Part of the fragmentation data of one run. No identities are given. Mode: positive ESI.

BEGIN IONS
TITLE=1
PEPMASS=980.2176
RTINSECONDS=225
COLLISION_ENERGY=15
73.0427 17
112.8904 9
147.0571 27
150.0388 10
203.0219 9
207.0172 18
207.0268 6
208.0213 6
221.0719 40
222.0700 6
223.0678 5
264.9959 5
266.2706 4
266.9821 16
281.0341 100
282.0342 15
295.0811 4
340.9968 81
341.9955 11
355.0496 51
356.0478 25
362.3850 8
399.2703 11
415.0157 7
429.0633 44
430.0630 24
431.0521 6
431.0642 6
488.1623 6
503.0786 30
600.1341 6
695.7179 6
700.7744 5
832.0901 8
906.9388 5
980.2212 44
END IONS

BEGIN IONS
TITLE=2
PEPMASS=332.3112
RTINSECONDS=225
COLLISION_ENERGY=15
91.0490 19
92.0519 2
240.2541 50
241.2570 11
332.3115 100
END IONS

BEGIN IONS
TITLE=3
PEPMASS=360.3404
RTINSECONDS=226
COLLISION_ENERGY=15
58.0615 1
91.0487 13
92.0540 1
114.1212 1
132.0092 1
153.0788 1
182.0845 1
182.0949 1
198.0984 1
259.1931 1
268.0426 1
268.2837 42
269.2883 12
270.2909 1
271.2907 1
289.9659 1
339.1340 1
360.3403 100
END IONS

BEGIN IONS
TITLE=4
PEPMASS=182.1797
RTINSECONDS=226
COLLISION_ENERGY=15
55.0512 48
102.9611 74
128.8664 100
164.0661 48
165.0918 61
END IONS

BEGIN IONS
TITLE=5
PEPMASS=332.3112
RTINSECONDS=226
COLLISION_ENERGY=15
91.0491 22
92.0532 1
240.2542 46
241.2584 10
332.3113 100
END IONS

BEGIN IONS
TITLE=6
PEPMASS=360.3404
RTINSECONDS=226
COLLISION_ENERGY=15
91.0491 13
92.0531 2
134.9350 1
166.0057 1
177.1258 1
190.0680 1
214.7965 1
259.0452 1
268.2842 42
268.8938 1
268.9735 1
269.2856 7
298.1258 1
299.3727 1
317.0042 1
318.9573 1
326.1757 1
328.8971 1
339.2544 1
360.3406 100
END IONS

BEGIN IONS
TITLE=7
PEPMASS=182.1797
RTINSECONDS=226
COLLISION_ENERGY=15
56.0352 100
81.0664 62
97.0723 48
98.9700 60
100.1048 35
114.0572 51
119.0443 40
126.0809 53
140.0740 40
154.0800 33
182.1775 58
END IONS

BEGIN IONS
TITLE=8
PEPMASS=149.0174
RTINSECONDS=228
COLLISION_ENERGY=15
51.9717 23
52.0117 24
52.0690 58
56.9835 28
64.9292 40
70.9038 27
71.0569 100
79.9061 20
102.0881 25
102.8784 27
103.0299 23
109.0690 44
109.0941 30
113.9837 20
114.9949 32
118.0554 21
135.1154 41
143.1525 27
143.1667 21
END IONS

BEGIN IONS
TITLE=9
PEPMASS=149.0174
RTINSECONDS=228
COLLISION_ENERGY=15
51.8625 21
57.8145 58
58.2259 23
61.7052 39
62.1087 17
67.3092 26
68.7526 48
70.4258 100
79.1723 27
114.9776 16
134.0168 26
END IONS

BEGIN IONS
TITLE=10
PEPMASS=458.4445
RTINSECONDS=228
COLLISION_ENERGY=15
61.0272 3
69.0284 3
87.9958 2
91.0508 5
92.0528 3
114.1382 2
140.8997 3
144.9627 2
156.9886 3
163.0326 4
207.1569 2
212.2193 7
212.2273 20
213.2263 10
213.8159 2
246.9555 2
255.0836 3
255.1303 2
285.9178 2
288.9089 2
307.7270 2
310.9050 3
347.3085 2
352.1042 2
358.7577 3
365.1681 2
366.3866 44
366.7333 2
367.3904 15
375.8589 3
389.9493 2
390.0229 3
398.1965 3
400.9659 4
443.2375 2
458.4443 100
END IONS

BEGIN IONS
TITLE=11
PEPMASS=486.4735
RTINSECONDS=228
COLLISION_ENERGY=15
58.0615 4
91.0500 10
93.0574 2
176.0738 3
185.1016 3
212.2191 12
212.2249 4
226.2400 5
227.2431 7
240.2557 20
241.2587 4
244.1977 8
247.1913 4
288.1725 3
310.7438 2
314.2250 3
326.9481 4
338.3176 6
365.1187 2
394.4170 64
394.4376 3
395.0998 2
395.4164 16
395.4226 6
397.4209 3
399.4235 2
400.9580 3
406.2045 10
432.8009 3
442.1129 5
464.0864 3
465.1980 4
467.0042 4
470.2176 3
474.4212 5
486.4732 100
END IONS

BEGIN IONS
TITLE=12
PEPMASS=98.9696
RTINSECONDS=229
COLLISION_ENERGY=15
63.5437 73
83.5916 62
89.7638 100
END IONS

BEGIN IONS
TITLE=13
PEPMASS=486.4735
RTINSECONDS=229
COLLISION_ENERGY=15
91.0477 3
123.0718 3
138.0925 2
146.0911 1
171.0699 4
193.0174 1
199.0977 2
212.2251 14
213.2269 9
225.0815 3
240.2554 3
241.2562 2
247.0266 3
252.0508 5
270.8229 2
276.1873 2
314.9589 2
324.2539 1
325.0284 1
344.8239 2
383.1086 3
394.4122 12
394.4219 23
394.9194 1
395.3929 1
395.4262 3
395.9974 2
399.1700 4
399.8122 2
401.9573 2
413.7504 2
428.2331 2
452.2571 1
462.3222 2
473.2462 3
486.4735 100
END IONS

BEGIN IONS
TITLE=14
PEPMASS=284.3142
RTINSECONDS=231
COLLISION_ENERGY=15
51.9041 4
63.0551 5
64.9502 7
67.0743 4
68.9893 5
77.0396 12
78.9177 8
88.9914 5
105.1158 6
108.9275 8
109.0967 17
126.9135 8
128.9910 19
152.0736 13
152.8820 5
153.0807 5
170.8839 9
177.1549 6
182.1949 9
186.1113 11
187.1088 6
193.1622 14
195.9095 6
202.0009 24
202.9005 11
204.8935 7
205.9799 7
213.0038 11
225.0273 8
225.1495 6
239.7618 10
241.1102 7
244.1847 7
250.9521 8
254.8343 15
284.3119 100
END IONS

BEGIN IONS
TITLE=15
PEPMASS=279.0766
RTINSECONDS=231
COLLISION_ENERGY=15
63.0603 5
68.9848 3
94.9998 3
119.0783 4
128.0516 8
129.0598 6
134.0505 4
136.0749 3
144.0012 6
153.0590 5
157.0550 6
159.0654 6
162.0116 5
167.0932 7
170.0200 3
173.0374 3
174.0437 3
176.0585 5
176.0694 3
176.0977 5
183.0236 7
184.0311 5
194.1033 4
200.8971 5
201.0346 100
202.0349 8
223.0876 4
232.0814 5
233.9944 3
234.9576 4
236.0807 5
248.9757 4
263.1580 6
264.9970 3
265.0063 3
279.0771 30
END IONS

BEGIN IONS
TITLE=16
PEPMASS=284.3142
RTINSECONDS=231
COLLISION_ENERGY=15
56.9605 3
116.9254 7
133.0680 6
136.0882 3
173.1203 4
181.9696 3
184.0628 4
201.0197 3
203.1677 7
213.0730 3
218.1848 4
262.9220 3
265.7242 4
266.9846 3
284.3125 100
END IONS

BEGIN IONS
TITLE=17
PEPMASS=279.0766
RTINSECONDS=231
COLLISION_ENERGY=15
77.0338 2
95.0010 10
106.9962 2
115.0467 5
129.0626 10
130.0658 5
139.1153 4
141.0587 3
152.0532 10
153.0658 2
154.0664 4
156.0721 4
158.9660 3
163.1239 4
167.0624 3
170.0159 2
173.0419 16
174.0410 3
183.0237 3
188.0603 4
189.0738 2
190.9869 3
198.0533 2
201.0348 100
202.0373 7
203.2301 2
206.1406 6
214.0421 4
220.0818 2
246.9275 3
248.7619 5
279.0725 16
END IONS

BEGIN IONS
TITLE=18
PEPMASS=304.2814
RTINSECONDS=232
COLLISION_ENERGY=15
61.9403 4
65.0237 1
72.0372 1
77.8902 2
79.0570 2
91.0491 36
91.0692 1
92.0528 3
93.0586 2
93.0692 2
97.1144 2
104.9810 2
106.0947 1
137.9244 1
144.8612 3
179.9878 2
183.0945 1
185.1727 1
186.9624 5
204.9698 2
205.9523 2
206.1610 1
212.2251 34
213.2269 9
215.1190 1
218.9331 1
226.0994 1
234.1035 1
240.1519 1
244.0840 1
250.9503 2
264.8178 2
283.2280 3
286.2020 2
293.1995 1
304.2814 100
END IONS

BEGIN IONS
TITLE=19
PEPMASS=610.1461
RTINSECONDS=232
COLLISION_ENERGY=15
73.0413 18
112.8881 6
147.0571 13
147.0665 8
207.0226 7
221.0701 33
221.0770 7
222.0680 6
222.0735 10
266.9821 50
267.9815 13
268.9791 14
281.0338 36
281.0420 7
282.0368 7
290.0493 7
300.8961 10
326.9475 6
355.0502 100
356.0490 30
357.0372 7
357.0457 8
376.1252 6
384.9204 6
400.9525 5
400.9648 10
401.9564 5
401.9695 5
411.8436 5
415.0085 10
489.0245 9
491.0165 9
558.8372 5
561.1041 5
610.1382 6
610.1530 5
END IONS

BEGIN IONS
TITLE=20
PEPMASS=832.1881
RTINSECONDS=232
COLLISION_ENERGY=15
73.0417 5
147.0584 5
207.0201 3
221.0708 26
222.0723 15
224.2411 5
266.9831 22
266.9917 7
267.3168 4
281.0360 53
282.0291 5
282.0388 20
295.0877 5
324.9680 5
326.9448 16
327.9461 5
328.9402 3
336.3547 4
340.9992 34
355.0474 100
355.7627 5
356.0513 39
357.0458 18
400.9563 8
400.9653 5
415.0167 7
429.0627 5
433.6559 3
489.0201 5
503.0771 14
614.5456 4
666.8830 6
713.8304 6
798.1350 3
816.2039 3
832.1932 21
END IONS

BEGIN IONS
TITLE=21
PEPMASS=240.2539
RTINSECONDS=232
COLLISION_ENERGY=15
55.0488 7
83.0995 10
121.0576 7
123.0727 14
127.0504 7
135.0698 18
140.0960 17
140.9584 8
141.9615 7
160.0786 15
178.0768 7
180.0993 7
193.0882 10
213.1121 7
214.1440 11
240.2522 100
END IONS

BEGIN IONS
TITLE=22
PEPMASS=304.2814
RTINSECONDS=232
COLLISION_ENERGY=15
58.0624 2
59.0639 4
65.0356 4
91.0482 41
92.0521 2
113.0710 3
119.0792 1
122.0739 1
138.9427 2
147.0681 2
155.0065 1
155.1168 1
170.0712 2
186.9663 1
212.2243 81
213.2278 22
215.0893 2
216.0535 2
263.2303 1
266.9774 3
295.1543 1
304.2805 100
END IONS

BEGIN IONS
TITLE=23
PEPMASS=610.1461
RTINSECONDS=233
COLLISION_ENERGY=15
73.0434 5
75.0390 4
147.0553 17
149.0362 9
207.0204 4
208.0182 4
221.0704 78
249.9698 5
250.9538 12
266.9832 76
267.9787 14
268.9781 19
269.9568 5
281.0364 37
282.0338 9
283.0316 6
326.9444 6
327.9411 11
355.0505 100
356.0480 40
357.0419 23
357.0495 10
358.0442 4
384.9317 5
400.9565 12
400.9661 9
401.9585 18
402.9539 12
402.9683 6
425.0892 4
489.0277 5
492.0262 4
502.5963 5
544.5943 4
601.0168 6
610.1486 8
END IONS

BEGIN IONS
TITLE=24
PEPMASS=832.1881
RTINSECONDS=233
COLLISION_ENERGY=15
73.0427 14
147.0562 11
207.0192 9
207.0258 7
221.0690 29
221.0739 22
222.0724 8
223.0683 19
266.9789 9
266.9836 5
281.0332 77
282.0345 29
283.0334 4
299.6917 5
326.9501 8
340.9891 6
340.9969 10
343.0251 4
344.7297 5
355.0487 100
356.0465 38
356.0554 22
357.0426 12
394.7372 8
400.9539 5
400.9615 5
401.9635 6
404.7873 7
415.0060 5
417.0112 10
429.0691 5
489.0188 5
503.0625 5
503.0731 13
753.4903 5
832.1827 40
END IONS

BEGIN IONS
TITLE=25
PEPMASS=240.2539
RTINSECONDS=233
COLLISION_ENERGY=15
155.0517 6
160.0736 11
197.9596 7
203.9907 18
207.0889 5
208.0729 5
208.0864 15
240.2546 100
END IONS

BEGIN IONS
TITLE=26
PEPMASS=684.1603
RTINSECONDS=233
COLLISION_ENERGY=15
61.0528 4
73.0427 9
147.0571 25
150.0349 5
207.0193 23
208.8765 6
221.0728 29
222.0715 14
223.0688 7
249.1460 4
266.9817 21
267.9815 8
281.0347 32
283.0278 4
324.9641 6
327.9676 5
340.9965 100
341.9985 27
342.9869 7
342.9977 12
355.0463 33
356.0461 11
357.0484 5
400.9579 4
401.9571 4
402.9618 7
410.0976 5
429.0606 35
429.0717 10
430.0587 21
431.0611 8
439.3618 5
474.9715 4
491.0200 5
675.5514 6
684.1647 15
END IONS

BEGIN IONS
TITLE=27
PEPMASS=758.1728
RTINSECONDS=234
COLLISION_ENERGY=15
73.0428 13
119.0344 8
147.0571 21
207.0202 27
208.0244 8
209.0149 5
221.0731 21
222.0768 13
223.0739 5
233.1178 7
265.0044 5
266.9840 16
267.3347 5
281.0347 100
282.0322 27
283.0288 8
283.0361 9
299.0444 6
324.9618 7
326.9484 15
327.9492 5
340.9976 62
341.9899 9
341.9979 17
342.9899 5
355.0474 12
415.0119 18
417.0071 6
429.0623 11
430.0630 14
431.0685 6
474.9745 4
503.0722 9
503.0835 9
505.0749 4
758.1719 40
END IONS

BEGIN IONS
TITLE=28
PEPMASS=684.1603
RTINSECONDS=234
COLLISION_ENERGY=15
73.0429 13
112.8898 8
147.0558 17
207.0197 48
208.0177 10
208.0257 9
221.0702 50
225.0338 8
250.9552 9
266.9817 51
268.9830 8
281.0337 35
282.0331 5
295.0845 6
296.0829 5
297.0809 5
302.1882 7
324.9627 9
340.9970 100
341.9972 39
342.9933 23
343.0006 6
343.9996 4
355.0488 53
356.0467 11
356.0542 7
357.0405 8
398.3649 5
400.9554 7
401.9601 9
429.0614 64
430.0601 24
430.0723 8
431.0598 20
432.0596 6
684.1576 20
END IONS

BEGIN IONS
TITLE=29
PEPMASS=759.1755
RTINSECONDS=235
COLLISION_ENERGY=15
73.0437 6
147.0518 8
147.0567 30
207.0181 21
208.0256 7
221.0707 25
222.0724 14
266.9848 15
281.0347 100
282.0349 34
283.0311 15
299.0430 5
324.9660 7
326.9425 7
326.9486 12
327.9471 10
340.9988 64
341.9972 7
342.9959 5
355.0462 16
356.0490 11
415.0132 22
416.0224 6
429.0636 27
430.0617 6
431.0522 8
431.0600 5
431.3528 5
432.0569 7
472.6823 5
503.0750 10
504.0820 13
525.2104 6
684.1586 6
696.4880 6
759.1740 35
END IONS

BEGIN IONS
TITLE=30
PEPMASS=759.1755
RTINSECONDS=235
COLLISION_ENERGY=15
73.0431 12
147.0577 20
148.0561 7
149.0358 6
207.0183 6
208.0173 8
221.0723 37
222.0723 17
223.0701 15
266.9825 8
281.0346 100
282.0342 44
283.0316 32
285.8735 6
301.0410 5
324.9726 9
325.9611 5
326.9496 12
340.9982 62
341.9928 7
342.9914 10
355.0478 30
356.0429 8
357.0451 6
402.9530 5
415.0118 19
417.0054 6
418.0129 6
429.0571 17
430.0599 12
460.9225 6
473.5239 5
489.0364 5
504.0769 6
634.2763 5
759.1714 30
END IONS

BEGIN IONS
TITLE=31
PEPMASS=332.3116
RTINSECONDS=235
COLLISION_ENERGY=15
65.0359 1
91.0490 19
92.0527 2
240.2547 48
241.2576 9
242.2610 1
332.3115 100
END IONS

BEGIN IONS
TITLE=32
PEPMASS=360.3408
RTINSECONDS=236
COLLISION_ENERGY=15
91.0492 14
142.0662 1
211.0681 1
213.1118 1
268.2847 36
268.7731 1
269.2864 9
270.2938 1
274.9096 1
290.2302 1
316.2300 1
317.1330 1
325.6571 2
329.8412 1
360.3412 100
END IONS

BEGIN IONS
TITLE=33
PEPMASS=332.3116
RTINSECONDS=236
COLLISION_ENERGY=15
58.0622 1
91.0492 21
92.0526 1
240.2542 48
241.2578 8
332.3113 100
END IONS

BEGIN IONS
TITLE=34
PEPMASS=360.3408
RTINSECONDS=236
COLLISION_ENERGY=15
91.0492 13
92.0526 1
115.0491 1
133.0566 1
202.9574 1
232.9678 1
256.1373 1
268.2838 37
268.7937 1
269.0383 1
269.2876 11
269.7737 1
270.2864 1
272.3357 1
325.9591 1
342.3406 1
348.7807 1
360.3410 100
END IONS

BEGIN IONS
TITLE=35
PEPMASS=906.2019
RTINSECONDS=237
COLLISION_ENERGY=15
130.0138 9
156.8031 7
201.8783 15
207.0191 34
221.0699 62
222.0747 13
257.1804 7
266.9826 21
281.0355 59
282.0333 43
291.1015 6
295.0824 7
310.0027 7
340.9979 77
341.9946 10
342.0017 11
342.9938 18
351.6547 6
355.0486 100
356.0509 19
357.0378 7
357.0502 7
384.6692 6
386.2939 7
400.9639 18
402.9560 8
415.0185 9
416.9241 14
423.2223 7
429.0591 64
430.0625 34
504.3749 7
723.3793 8
830.2977 8
906.1901 28
906.2089 15
END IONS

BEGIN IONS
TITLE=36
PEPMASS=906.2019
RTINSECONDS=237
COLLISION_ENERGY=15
147.0554 16
207.0214 45
221.0729 73
222.0764 8
223.0465 9
223.0743 8
266.9798 24
266.9878 9
268.9796 7
281.0352 68
282.0349 22
283.3059 9
295.0856 26
302.3106 18
340.9967 94
341.9948 24
342.0039 7
342.9942 15
355.0420 28
355.0499 72
356.0453 16
356.0547 20
357.0495 16
400.9659 18
419.4236 7
429.0642 100
430.0619 43
431.0585 9
432.0644 10
461.9293 7
483.5146 7
605.5206 8
677.7292 8
685.9435 7
839.4514 9
906.2007 58
END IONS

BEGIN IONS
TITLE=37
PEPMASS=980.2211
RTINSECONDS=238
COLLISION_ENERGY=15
148.0595 6
201.9925 6
207.0211 16
221.0716 53
253.7818 6
266.9832 12
281.0337 100
282.0348 17
340.9966 39
341.9959 8
355.0484 52
356.0510 18
385.0385 8
400.9600 11
415.0084 14
416.0152 6
424.2581 9
429.0594 37
430.0630 39
461.4857 8
503.0705 10
503.0820 14
504.0776 9
504.0898 7
504.2785 7
505.0736 7
613.1490 7
661.6368 6
712.5101 6
752.2253 6
845.5217 6
866.5529 8
935.5403 6
944.2609 7
947.1376 13
980.2098 23
END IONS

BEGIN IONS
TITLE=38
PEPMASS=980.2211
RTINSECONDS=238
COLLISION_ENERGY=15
147.0583 30
207.0171 12
207.0245 10
221.0681 40
221.0739 39
222.0687 17
266.9810 21
267.9791 9
281.0341 100
282.0339 40
283.0325 9
324.9694 11
339.7299 8
340.9928 19
340.9999 25
341.9994 16
344.0032 8
355.0426 22
355.0507 27
356.0537 14
369.0995 9
400.9623 9
415.0121 13
416.0104 8
429.0551 18
429.0643 38
430.0662 20
431.0623 20
482.1402 9
503.0801 15
504.0796 26
541.3596 8
674.2997 8
789.3792 11
950.9753 12
980.2194 71
END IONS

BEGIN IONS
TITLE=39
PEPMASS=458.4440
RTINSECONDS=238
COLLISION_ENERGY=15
58.0641 2
91.0490 3
145.1180 2
160.0012 2
170.8930 1
172.1638 1
178.7965 1
181.2214 2
198.2078 3
198.2132 1
212.1871 2
212.2247 22
212.2504 2
213.2283 2
233.8461 2
234.8831 1
262.1859 2
273.8743 3
290.2710 2
293.9539 2
330.3309 1
334.2541 2
338.2468 3
344.3177 1
366.3881 64
367.1689 2
367.3904 14
379.4279 1
383.6693 1
384.6686 2
400.4764 3
413.8003 2
423.2818 2
437.1211 2
456.0187 2
458.4437 100
END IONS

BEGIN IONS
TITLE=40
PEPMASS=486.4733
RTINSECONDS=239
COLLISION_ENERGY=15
121.0564 3
155.0762 2
169.1154 2
205.1533 1
212.2234 20
240.2558 21
241.2990 1
244.0687 2
247.0310 2
278.2486 1
282.6860 2
319.8437 3
330.3042 4
347.1629 2
353.2366 1
385.9247 11
390.0247 2
394.4145 71
394.4228 23
395.4078 3
395.4220 25
396.4035 2
396.4194 3
396.4286 7
399.6516 6
402.7595 2
409.1435 3
410.1786 5
411.0840 3
420.4010 2
424.3571 2
474.3220 1
486.4722 100
END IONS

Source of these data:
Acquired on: Waters SYNAPT G2-S
